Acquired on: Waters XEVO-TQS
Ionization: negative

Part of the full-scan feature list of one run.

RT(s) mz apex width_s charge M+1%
894 394.738 1.3e6 24 - -
894 220.804 1.2e6 26 - -
894 420.791 1.2e6 18 - -
894 166.450 7.3e5 18 - -
897 307.357 1.8e6 13 - -
897 166.578 1.5e6 55 - -
897 194.363 1.4e6 21 - -
897 225.029 8.0e5 37 - -
897 293.145 7.7e5 18 - -
897 173.428 7.5e5 47 - -
900 172.596 3.3e6 53 - -
900 194.940 3.0e6 13 - -
900 194.748 2.5e6 50 - -
900 155.182 2.4e6 16 - -
900 194.684 2.4e6 53 - -
900 195.196 2.3e6 16 - -
900 195.132 2.2e6 37 - -
900 194.619 2.1e6 24 - -
900 197.180 2.0e6 18 - -
900 178.934 1.7e6 16 - -
900 58.442 1.1e6 29 - -
900 196.476 9.8e5 50 - -
900 179.126 9.2e5 40 - -
900 167.282 7.4e5 42 - -
902 172.980 4.2e6 53 - -
902 173.172 3.8e6 42 - -
902 173.108 3.5e6 55 - -
902 173.044 3.5e6 34 - -
902 195.068 3.3e6 18 - -
902 194.812 3.1e6 24 - -
902 154.990 2.9e6 13 - -
902 194.876 2.5e6 42 - -
902 195.004 2.2e6 45 - -
902 155.054 2.1e6 42 - -
902 196.668 2.1e6 32 - -
902 166.770 1.8e6 37 - -
902 194.555 1.8e6 32 - -
902 154.414 1.3e6 42 - -
902 232.967 1.2e6 11 - -
902 292.697 9.6e5 18 - -
902 173.877 6.8e5 18 - -
905 172.532 4.4e6 26 - -
905 172.724 3.6e6 50 - -
905 173.236 3.1e6 29 - -
905 173.300 3.0e6 13 - -
905 167.090 2.4e6 18 - -
905 195.324 1.4e6 11 - -
905 166.514 1.1e6 61 - -
905 172.404 1.1e6 50 - -
905 141.225 9.8e5 47 - -
905 272.915 8.6e5 18 - -
905 266.705 7.3e5 16 - -
905 256.655 6.5e5 21 - -
905 164.850 6.4e5 26 - -
908 154.670 2.6e6 18 - -
908 155.246 1.8e6 32 - -
908 196.540 1.5e6 37 - -
908 158.960 8.9e5 16 - -
910 172.468 2.9e6 21 - -
910 117.089 2.9e6 24 - -
910 196.796 2.6e6 34 - -
910 449.789 1.7e6 18 - -
910 156.975 1.7e6 16 - -
910 94.424 1.6e6 42 - -
910 173.364 1.4e6 45 - -
910 141.353 1.2e6 26 - -
910 140.649 1.1e6 26 - -
910 119.329 1.1e6 34 - -
910 221.124 9.3e5 45 - -
913 94.808 3.5e6 69 - -
913 292.889 2.8e6 13 - -
913 450.302 1.7e6 11 - -
913 284.310 1.5e6 16 - -
913 156.911 1.2e6 16 - -
913 154.478 1.1e6 45 - -
913 116.448 9.3e5 18 - -
913 241.098 6.5e5 37 - -
915 154.542 2.3e6 16 - -
915 194.491 2.1e6 16 - -
915 450.366 1.5e6 24 - -
915 451.454 1.4e6 21 - -
915 174.709 1.0e6 37 - -
915 161.136 8.6e5 13 - -
915 196.028 7.0e5 34 - -
918 155.118 2.7e6 37 - -
918 116.512 2.0e6 24 - -
918 450.430 1.6e6 16 - -
918 118.561 1.2e6 24 - -
921 450.558 1.1e6 16 - -
923 154.926 1.8e6 53 - -
923 76.497 1.6e6 16 - -
923 117.217 1.4e6 24 - -
926 94.488 2.6e6 55 - -
926 274.644 8.6e5 29 - -
926 158.575 6.9e5 16 - -
929 449.725 1.2e6 13 - -
929 254.670 1.1e6 13 - -
929 217.027 5.3e5 21 - -
931 284.246 1.8e6 11 - -
931 157.167 1.5e6 24 - -
931 61.451 9.2e5 21 - -
934 169.139 9.1e5 29 - -
936 197.244 1.6e6 21 - -
936 449.981 1.6e6 8 - -
936 425.016 1.3e6 18 - -
936 240.778 7.4e5 24 - -
936 249.228 7.0e5 18 - -
936 178.806 6.8e5 21 - -
936 310.941 6.5e5 32 - -
939 155.310 1.2e6 16 - -
942 220.932 7.9e5 50 - -
947 274.580 1.6e6 13 - -
947 267.666 7.4e5 24 - -
952 117.025 2.4e6 21 - -
952 160.944 1.6e6 18 - -
952 159.088 1.2e6 11 - -
952 256.590 9.0e5 11 - -
952 195.068 8.9e5 24 - -
958 160.880 1.4e6 34 - -
958 141.033 1.3e6 37 - -
958 151.213 8.4e5 29 - -
960 284.054 1.1e6 29 - -
963 114.912 2.1e6 47 - -
963 160.752 1.5e6 58 - -
963 114.464 1.4e6 24 - -
963 160.688 9.5e5 34 - -
963 59.914 9.2e5 11 - -
968 58.442 1.7e6 32 - -
971 168.563 1.8e6 18 - -
971 248.780 1.3e6 42 - -
971 161.136 9.7e5 34 - -
971 115.296 9.6e5 26 - -
971 160.496 8.7e5 24 - -
973 114.656 3.0e6 32 - -
973 168.883 2.0e6 34 - -
973 114.528 1.3e6 47 - -
973 158.896 1.3e6 42 - -
976 265.105 1.5e6 32 - -
979 326.049 2.1e6 16 - -
981 284.502 2.2e6 16 - -
984 174.837 4.2e6 16 - -
984 94.424 3.7e6 16 - -
987 175.029 4.2e6 16 - -
987 185.080 3.4e6 13 - -
987 175.157 2.8e6 21 - -
989 154.414 4.5e6 26 - -
989 173.364 4.5e6 24 - -
989 77.265 4.2e6 24 - -
989 257.615 3.9e6 29 - -
989 169.075 3.5e6 53 - -
989 199.293 3.5e6 16 - -
989 221.316 3.3e6 21 - -
989 169.011 3.3e6 40 - -
989 314.334 3.3e6 18 - -
989 119.393 3.0e6 24 - -
992 280.725 4.4e6 58 - -
992 294.873 4.4e6 32 - -
992 257.807 4.3e6 34 - -
992 227.142 4.3e6 21 - -
992 115.104 3.7e6 63 - -
992 295.129 3.7e6 16 - -
992 259.151 3.6e6 40 - -
992 254.478 3.5e6 16 - -
992 281.365 3.4e6 26 - -
992 185.144 3.4e6 26 - -
992 311.710 3.2e6 40 - -
992 278.869 3.2e6 13 - -
992 169.203 3.0e6 21 - -
992 340.005 2.9e6 24 - -
994 326.177 4.5e6 32 - -
994 198.717 4.3e6 50 - -
994 137.768 4.2e6 16 - -
994 277.012 4.1e6 45 - -
994 315.231 4.1e6 63 - -
994 258.639 3.9e6 34 - -
994 257.551 3.8e6 66 - -
994 277.076 3.7e6 18 - -
994 336.804 3.7e6 45 - -
994 114.720 3.4e6 37 - -
994 294.745 3.3e6 26 - -
994 311.902 3.3e6 16 - -
994 340.069 3.0e6 26 - -
994 293.849 3.0e6 13 - -
994 254.542 3.0e6 37 - -
994 255.886 2.9e6 18 - -
994 150.765 2.8e6 26 - -
994 336.676 2.7e6 29 - -
994 339.941 2.6e6 40 - -
994 345.062 2.6e6 13 - -
997 197.372 4.4e6 63 - -
997 294.937 4.2e6 79 - -
997 257.743 4.1e6 87 - -
997 281.430 3.4e6 32 - -
997 265.169 3.4e6 34 - -
997 336.740 3.3e6 18 - -
997 175.093 3.1e6 40 - -
997 264.977 2.9e6 24 - -
1000 257.999 4.0e6 42 - -
1000 258.191 3.8e6 34 - -
1000 114.976 3.6e6 74 - -
1000 294.809 3.1e6 16 - -
1000 185.016 2.8e6 34 - -
1002 297.242 4.3e6 50 - -
1002 336.996 4.0e6 42 - -
1002 156.591 4.0e6 37 - -
1002 198.781 4.0e6 26 - -
1002 311.774 3.8e6 13 - -
1002 336.932 3.7e6 34 - -
1002 295.065 3.5e6 45 - -
1002 233.544 3.4e6 29 - -
1002 174.965 3.4e6 37 - -
1005 258.767 4.0e6 42 - -
1005 143.082 4.0e6 29 - -
1005 339.813 4.0e6 34 - -
1005 284.566 3.8e6 29 - -
1005 337.060 3.6e6 71 - -
1005 114.784 3.1e6 34 - -
1005 367.019 2.5e6 26 - -
1008 258.063 4.3e6 34 - -
1008 226.886 4.1e6 47 - -
1008 141.225 3.9e6 11 - -
1008 233.608 3.8e6 37 - -
1008 138.088 3.7e6 21 - -
1008 294.681 3.2e6 18 - -
1008 143.338 3.1e6 18 - -
1010 220.804 4.4e6 95 - -
1010 277.140 4.2e6 58 - -
1010 216.578 4.1e6 50 - -
1010 280.597 3.9e6 34 - -
1010 269.394 3.5e6 55 - -
1010 259.087 3.4e6 40 - -
1010 278.997 3.4e6 53 - -
1010 296.794 3.4e6 16 - -
1016 258.703 4.1e6 34 - -
1016 151.021 3.5e6 42 - -
1016 234.440 3.4e6 24 - -
1016 151.213 3.1e6 29 - -
1018 216.642 4.4e6 66 - -
1018 264.977 2.8e6 13 - -
1021 257.679 3.4e6 26 - -
1021 353.384 3.1e6 24 - -
1023 258.575 4.0e6 111 - -
1023 310.045 3.9e6 26 - -
1023 336.740 3.3e6 13 - -
1023 340.133 3.1e6 47 - -
1023 326.049 3.0e6 32 - -
1026 255.886 4.0e6 21 - -
1026 281.430 3.8e6 26 - -
1026 114.720 2.9e6 24 - -
1026 116.512 2.7e6 13 - -
1029 221.252 4.5e6 16 - -
1029 234.632 4.2e6 32 - -
1029 140.905 3.9e6 90 - -
1029 340.069 3.2e6 18 - -
1029 366.955 2.3e6 21 - -
1031 115.168 4.1e6 61 - -
1034 311.902 4.2e6 24 - -
1034 337.252 3.0e6 18 - -
1034 142.698 2.9e6 29 - -
1034 310.173 2.8e6 26 - -
1037 264.721 4.5e6 37 - -
1037 339.685 3.8e6 34 - -
1037 198.653 3.6e6 11 - -
1037 257.615 3.5e6 32 - -
1037 336.932 3.4e6 24 - -
1039 310.301 4.5e6 34 - -
1039 268.818 3.9e6 69 - -
1039 154.542 3.7e6 26 - -
1039 336.676 3.5e6 32 - -
1039 242.058 3.1e6 32 - -
1039 258.767 3.1e6 16 - -
1039 118.561 3.0e6 18 - -
1039 212.801 2.7e6 16 - -
1042 213.121 4.2e6 26 - -
1042 276.948 4.2e6 18 - -
1042 294.809 3.4e6 18 - -
1042 156.591 3.0e6 26 - -
1045 309.917 4.2e6 29 - -
1045 258.063 4.0e6 24 - -
1045 344.934 3.9e6 16 - -
1045 198.781 3.8e6 74 - -
1045 95.256 2.7e6 16 - -
1045 225.093 2.7e6 24 - -
1047 295.193 2.9e6 26 - -
1050 255.758 4.5e6 58 - -
1050 336.804 4.4e6 34 - -
1050 340.261 3.0e6 21 - -
1050 227.462 2.6e6 24 - -
1052 185.208 3.7e6 61 - -
1052 326.241 3.6e6 26 - -
1052 312.158 3.3e6 18 - -
1055 114.784 3.4e6 37 - -
1055 151.021 3.2e6 16 - -
1058 257.999 4.1e6 40 - -
1058 213.057 3.6e6 11 - -
1058 257.487 3.1e6 34 - -
1058 325.985 3.1e6 21 - -
1058 345.190 2.7e6 29 - -
1063 198.717 4.2e6 37 - -
1063 168.627 3.8e6 45 - -
1063 276.884 3.6e6 11 - -
1066 297.242 4.3e6 95 - -
1066 150.765 4.0e6 58 - -
1066 220.740 3.9e6 29 - -
1066 336.932 3.7e6 21 - -
1066 274.580 3.6e6 40 - -
1066 255.822 3.3e6 61 - -
1068 257.679 2.8e6 16 - -
1071 277.268 3.1e6 32 - -
1073 288.023 4.4e6 37 - -
1073 337.124 3.5e6 53 - -
1076 137.768 4.1e6 71 - -
1076 267.474 3.6e6 18 - -
1076 212.993 2.6e6 18 - -
1081 213.249 3.8e6 53 - -
1084 241.866 4.4e6 18 - -
1084 280.725 4.1e6 42 - -
1084 158.896 3.7e6 29 - -
1084 227.462 3.5e6 18 - -
1084 297.434 3.4e6 29 - -
1084 168.691 3.4e6 53 - -
1087 314.526 3.6e6 26 - -
1087 284.630 3.3e6 37 - -
1087 150.765 3.2e6 24 - -
1087 150.637 2.7e6 18 - -
1089 268.754 4.1e6 45 - -
1089 154.542 4.1e6 37 - -
1089 171.444 3.9e6 61 - -
1089 269.458 3.2e6 37 - -
1092 258.063 3.0e6 24 - -
1095 169.203 4.3e6 71 - -
1095 76.689 4.1e6 53 - -
1095 138.024 4.0e6 29 - -
1095 264.657 3.6e6 45 - -
1097 185.272 4.4e6 92 - -
1097 326.241 4.3e6 24 - -
1097 157.423 4.0e6 26 - -
1097 184.888 3.9e6 87 - -
1097 276.756 3.9e6 74 - -
1097 179.447 3.9e6 16 - -
1097 137.704 3.0e6 18 - -
1097 158.639 2.9e6 21 - -
1100 216.899 4.1e6 16 - -
1100 170.612 3.8e6 24 - -
1100 268.050 3.2e6 24 - -
1102 267.474 4.4e6 63 - -
1102 326.049 3.4e6 11 - -
1102 253.133 3.3e6 47 - -
1102 325.985 2.9e6 24 - -
1102 367.147 2.7e6 29 - -
1105 154.606 4.4e6 26 - -
1105 137.832 3.8e6 26 - -
1105 62.347 3.7e6 50 - -
1105 337.188 3.7e6 34 - -
1108 284.566 3.5e6 42 - -
1108 326.369 3.5e6 29 - -
1108 135.399 3.5e6 29 - -
1108 119.329 3.2e6 26 - -
1110 115.104 4.4e6 90 - -
1110 255.886 4.3e6 158 - -
1110 220.740 4.0e6 16 - -
1110 235.016 3.7e6 47 - -
1110 158.703 3.5e6 26 - -
1113 114.720 4.3e6 84 - -
1113 277.268 4.0e6 87 - -
1113 255.758 3.8e6 18 - -
1113 326.113 3.7e6 100 - -
1113 226.822 3.5e6 34 - -
1113 133.479 3.4e6 40 - -
1116 274.644 4.2e6 277 - -
1116 224.965 2.7e6 21 - -
1118 198.781 4.4e6 134 - -
1118 296.730 4.1e6 129 - -
1118 76.625 3.6e6 37 - -
1118 336.868 3.5e6 66 - -
1118 311.966 3.0e6 58 - -
1118 158.575 2.9e6 42 - -
1121 274.580 4.2e6 76 - -
1124 293.465 4.4e6 216 - -
1124 315.039 4.1e6 24 - -
1124 249.036 3.8e6 24 - -
1124 295.129 3.1e6 24 - -
1126 338.597 4.2e6 66 - -
1126 94.552 3.1e6 11 - -
1126 141.033 3.1e6 32 - -
1126 76.945 2.9e6 13 - -
1129 118.625 4.4e6 92 - -
1129 242.186 4.2e6 40 - -
1129 138.088 4.2e6 55 - -
1129 225.029 2.9e6 34 - -
1131 118.561 3.1e6 18 - -
1131 117.281 3.0e6 18 - -
1134 325.665 4.1e6 132 - -
1134 325.729 3.2e6 18 - -
1134 234.888 2.9e6 37 - -
1137 277.076 4.4e6 116 - -
1137 150.701 4.3e6 87 - -
1137 157.423 4.3e6 126 - -
1137 77.009 4.2e6 29 - -
1137 268.754 4.2e6 29 - -
